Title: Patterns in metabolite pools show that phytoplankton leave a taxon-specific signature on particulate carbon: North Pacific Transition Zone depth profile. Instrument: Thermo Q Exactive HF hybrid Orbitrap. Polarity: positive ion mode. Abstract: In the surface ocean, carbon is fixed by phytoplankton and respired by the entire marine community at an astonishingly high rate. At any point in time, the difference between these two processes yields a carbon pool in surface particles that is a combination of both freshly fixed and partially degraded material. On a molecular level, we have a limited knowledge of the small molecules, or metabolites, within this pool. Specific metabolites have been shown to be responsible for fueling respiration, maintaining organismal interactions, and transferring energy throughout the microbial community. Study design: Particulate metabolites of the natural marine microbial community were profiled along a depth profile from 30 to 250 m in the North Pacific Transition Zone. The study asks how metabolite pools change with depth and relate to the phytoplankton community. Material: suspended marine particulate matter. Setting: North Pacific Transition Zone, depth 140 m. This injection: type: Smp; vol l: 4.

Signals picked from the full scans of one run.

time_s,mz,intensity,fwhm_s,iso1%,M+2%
6,231.116,1.0e6,3,-,-
6,60.045,5.9e5,4,-,-
6,216.085,5.3e5,5,-,-
6,136.022,2.4e5,6,-,-
7,84.081,2.2e7,4,6,-
7,179.093,9.8e6,4,-,-
7,124.087,9.6e6,4,-,-
7,84.056,8.1e6,5,-,-
7,85.040,4.0e6,4,-,-
7,98.072,3.1e6,4,-,-
7,99.056,2.5e6,5,-,-
7,126.066,2.4e6,3,6,-
7,80.050,1.5e6,5,-,-
7,112.051,1.1e6,6,-,-
7,113.071,9.7e5,4,-,-
7,71.061,8.8e5,6,-,-
7,81.045,7.7e5,5,-,-
7,68.050,7.3e5,5,-,-
7,140.082,6.0e5,4,-,-
7,118.065,5.0e5,25,9,-
7,96.056,3.8e5,6,-,-
7,167.093,3.6e5,4,-,-
7,102.092,3.4e5,51,-,-
8,74.097,2.4e7,3,4,-
8,88.076,2.1e6,4,4,-
8,111.092,1.7e6,4,-,-
8,72.081,1.3e6,7,-,-
8,113.108,1.2e6,3,-,-
8,125.107,9.9e5,4,-,-
8,100.112,5.2e5,4,-,-
8,116.107,3.4e5,4,-,-
8,162.907,3.2e5,5,-,-
8,96.081,2.4e5,4,-,-
9,341.103,1.9e6,7,6,-
9,428.276,1.0e6,12,20,-
9,257.153,8.1e5,6,9,-
9,168.069,7.2e5,6,-,-
9,284.197,4.7e5,9,13,-
9,383.399,2.6e5,6,28,-
10,296.046,9.8e6,12,4,-
10,269.035,8.5e5,12,-,-
11,128.954,7.1e5,21,-,-
11,64.016,5.0e5,55,-,-
14,94.066,7.7e5,21,7,-
18,70.066,3.0e5,34,-,-
39,109.076,3.8e5,45,-,-
40,234.077,1.8e6,266,-,-
59,125.082,5.8e5,113,-,-
62,445.165,5.0e5,109,19,-
74,61.040,8.7e5,69,-,-
97,149.023,2.4e5,30,-,-
104,217.107,6.2e5,5,10,-
104,391.285,3.9e5,7,22,-
104,288.290,3.6e5,12,21,-
104,256.175,2.8e5,7,18,-
104,272.169,2.6e5,7,18,-
104,234.133,2.5e5,5,-,-
105,149.060,2.5e5,6,-,-
109,171.149,2.7e5,379,-,-
110,375.290,2.6e5,7,27,-
111,172.133,3.1e5,8,10,-
112,99.092,5.8e5,5,-,-
115,190.032,7.0e5,6,10,-
115,388.254,4.0e5,7,17,-
115,207.059,3.7e5,6,-,-
115,135.102,3.6e5,5,-,-
117,344.228,7.0e5,7,15,-
117,190.957,6.0e5,7,-,-
117,279.889,3.2e5,7,-,-
118,188.958,6.2e5,7,-,-
120,300.201,7.7e5,5,12,-
120,226.180,7.1e5,6,13,-
120,244.191,6.6e5,6,18,-
120,283.175,3.2e5,5,-,-
123,84.081,1.2e6,440,8,-
124,239.149,1.0e6,5,11,-
124,125.082,5.6e5,15,-,-
124,256.175,5.5e5,5,8,-
126,132.048,2.6e5,5,-,-
128,385.110,2.9e5,6,-,-
129,114.092,1.9e6,6,6,-
129,186.112,1.2e6,6,11,-
129,226.144,6.7e5,6,13,-
129,322.847,2.7e5,122,-,-
130,195.123,2.8e6,5,8,-
130,212.149,5.2e5,5,-,-
132,324.846,3.6e5,122,-,-
134,183.102,1.8e6,13,11,-
134,181.026,7.6e5,5,-,-
134,218.139,7.1e5,13,-,-
134,198.053,4.1e5,5,-,-
134,123.081,2.9e5,15,-,-
134,222.053,2.9e5,5,-,-
135,202.180,8.9e5,8,12,-
135,137.096,4.6e5,15,11,-
136,165.091,1.2e6,15,9,-
136,119.086,7.9e5,14,11,-
136,91.055,6.0e5,17,10,-
136,147.080,4.5e5,17,12,-
137,227.175,5.8e5,5,15,-
